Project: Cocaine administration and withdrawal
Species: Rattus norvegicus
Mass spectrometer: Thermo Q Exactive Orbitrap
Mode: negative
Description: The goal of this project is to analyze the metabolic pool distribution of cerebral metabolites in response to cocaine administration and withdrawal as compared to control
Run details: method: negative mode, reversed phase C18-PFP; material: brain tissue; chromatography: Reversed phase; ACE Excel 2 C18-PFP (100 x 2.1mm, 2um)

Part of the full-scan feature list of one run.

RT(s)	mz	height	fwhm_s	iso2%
33	233.0	1.2e5	2	5
35	259.0	2.8e5	2	7
35	97.0	7.9e5	2	-
35	145.0	6.0e5	2	-
35	292.9	3.8e5	2	-
35	171.0	2.9e5	3	-
35	101.0	2.6e5	2	-
35	356.9	2.5e5	2	-
35	268.9	2.4e5	2	-
35	147.1	2.3e5	3	-
35	117.0	2.0e5	2	2
35	399.1	1.7e5	2	-
35	366.8	1.7e5	2	-
35	454.7	1.5e5	2	-
35	176.9	7.3e4	2	-
35	289.1	5.9e4	4	-
35	129.0	5.5e4	2	-
35	464.6	5.2e4	1	-
35	242.9	5.1e4	2	-
36	300.1	2.9e5	2	-
36	397.9	2.2e5	2	-
36	495.7	1.2e5	3	-
36	174.0	6.4e4	2	-
36	175.1	6.3e4	2	-
36	238.0	1.6e5	2	-
36	430.8	1.0e5	2	-
36	113.0	6.6e4	2	-
36	475.9	6.0e4	3	-
36	714.8	5.3e4	2	-
36	157.0	1.3e5	2	-
36	561.9	9.3e4	4	-
36	280.0	8.1e4	2	-
36	421.0	6.1e4	2	-
37	333.1	2.1e6	2	4
37	146.0	9.8e5	2	-
37	244.0	5.8e5	2	-
37	140.0	3.9e5	2	1
37	258.0	3.5e5	2	-
37	469.9	1.4e5	2	-
37	323.1	1.3e5	2	-
37	518.9	1.1e5	2	-
37	328.9	1.1e5	2	-
37	102.1	1.0e5	2	-
37	463.9	9.9e4	2	-
37	281.0	9.2e4	2	-
37	656.7	8.1e4	1	-
37	426.9	7.9e4	2	-
37	193.1	7.9e4	2	-
37	128.0	5.0e4	2	-
37	565.1	4.6e4	3	-
37	195.0	3.6e6	2	1
37	390.9	2.6e5	2	-
37	218.0	2.2e5	2	-
37	329.1	8.3e4	3	-
37	220.1	7.4e4	2	-
37	378.0	7.1e4	2	-
37	573.9	5.2e4	2	-
37	154.0	5.2e4	2	-
37	711.8	5.2e4	1	-
38	165.1	1.7e5	2	-
38	606.1	1.1e5	2	-
38	135.1	1.1e5	2	-
38	217.1	5.7e4	2	-
38	245.0	1.6e5	2	-
38	236.1	8.7e4	2	-
38	131.1	7.6e4	3	-
38	451.1	6.7e4	2	-
39	214.0	1.1e6	2	2
39	124.0	5.5e5	3	5
39	104.0	9.7e4	2	-
39	335.8	9.1e4	2	-
39	266.9	8.1e4	2	-
39	183.0	6.2e4	2	-
39	361.0	4.6e4	5	-
39	145.0	5.8e5	2	-
39	318.0	1.4e5	3	-
39	88.1	1.1e5	2	-
39	304.1	5.9e4	2	-
39	311.0	5.0e4	2	-
40	118.0	2.4e5	3	-
40	325.0	2.0e5	2	-
40	332.1	1.4e5	3	-
40	393.9	1.4e5	2	-
40	401.0	1.0e5	3	-
40	298.0	8.9e4	3	-
40	260.9	6.6e4	3	-
40	286.1	6.2e4	3	-
40	268.0	5.4e4	2	-
40	436.1	5.4e4	3	-
40	402.1	5.3e4	3	-
40	179.0	2.1e6	2	3
40	186.0	6.7e5	2	4
40	366.0	4.2e5	2	9
40	358.9	3.2e5	2	-
40	185.1	2.6e5	2	-
40	161.0	1.5e5	4	7
40	113.0	1.4e5	2	-
40	101.0	1.3e5	3	-
40	365.2	1.2e5	2	-
40	184.1	8.6e4	2	-
40	117.0	7.9e4	3	-
40	143.0	7.0e4	2	-
40	372.1	6.9e4	2	-
40	397.0	6.7e4	3	-
40	381.1	5.9e4	3	-
40	435.8	5.5e4	3	-
41	344.0	4.6e5	2	13
41	89.0	3.8e5	2	-
41	351.1	2.6e5	2	25
41	119.0	2.3e5	3	-
41	404.0	8.5e4	3	-
41	350.3	7.9e4	4	-
41	278.9	6.6e4	3	-
41	93.1	5.8e4	2	-
41	262.9	5.0e4	3	-
41	105.1	4.6e4	2	-
41	164.0	5.7e5	2	-
41	87.0	1.6e5	2	-
41	308.1	1.4e5	2	-
41	128.1	4.0e5	1	-
41	385.0	2.1e5	2	17
41	376.2	1.1e5	2	-
41	346.9	7.6e4	2	-
41	315.1	7.4e4	2	-
42	173.1	2.2e5	5	-
42	373.0	2.0e5	4	-
42	349.2	1.5e5	2	-
42	920.4	4.8e4	2	-
42	189.0	4.7e4	2	-
42	379.1	4.6e4	2	-
42	167.0	5.1e6	3	1
42	335.0	1.1e6	2	3
42	357.1	1.9e5	2	-
42	540.6	9.8e4	1	-
42	349.0	7.8e4	4	-
42	387.9	7.8e4	5	-
42	714.7	6.4e4	2	-
42	524.7	4.7e4	1	-
42	676.4	4.7e4	3	-
42	502.4	7.2e4	2	-
42	670.5	5.2e4	2	-
42	708.1	5.1e4	2	-
43	91.0	2.1e6	2	-
43	154.0	2.8e5	4	-
43	135.0	1.9e5	2	-
43	509.0	2.1e5	2	-
43	515.1	1.1e5	3	8
43	496.1	6.6e4	2	10
44	340.9	3.7e5	3	-
44	114.0	2.5e5	3	-
44	682.9	9.6e4	2	-
45	166.0	2.5e5	2	-
45	375.0	9.2e4	2	-
45	386.9	6.3e4	2	-
45	158.0	7.7e4	3	10
47	253.1	1.1e6	3	3
47	506.9	1.3e5	2	9
48	427.0	6.3e4	2	3
48	677.1	1.3e5	2	9
49	503.1	1.7e6	2	5
49	341.0	7.8e4	2	-
49	256.1	4.6e4	2	-
49	389.1	1.2e5	2	3
51	116.0	2.1e5	2	1
51	179.0	1.3e5	2	-
52	665.0	1.0e6	2	8
52	304.1	1.4e5	2	8
53	151.0	2.6e5	2	1
53	817.0	1.1e5	2	8
53	382.1	9.2e4	2	4
53	235.1	6.8e4	2	-
54	415.2	2.0e5	3	4
55	666.1	2.1e5	3	-
57	201.1	6.0e4	3	-
57	283.1	8.3e4	2	3
60	181.0	1.6e5	2	-
62	827.1	1.1e6	5	10
62	151.0	4.9e5	2	5
62	979.0	1.7e5	3	17
62	978.3	6.9e4	2	-
63	357.1	5.4e4	4	14
63	148.0	5.3e4	2	-
65	183.0	7.5e4	5	-
65	122.0	5.9e4	2	-
71	989.1	8.8e5	2	13
71	135.0	1.2e5	2	-
75	223.0	1.0e5	3	2
76	242.1	7.1e4	3	-
80	236.0	9.4e4	2	-
80	385.2	4.9e4	2	-
80	130.0	2.7e5	2	-
80	737.3	8.4e4	2	-
81	818.5	3.6e5	3	5
81	344.2	5.1e4	1	4
81	818.2	1.8e5	4	9
81	278.1	1.5e5	2	4
81	557.1	8.7e4	2	6
82	899.4	4.0e5	2	-
82	980.5	3.0e5	2	2
82	318.0	1.4e5	2	9
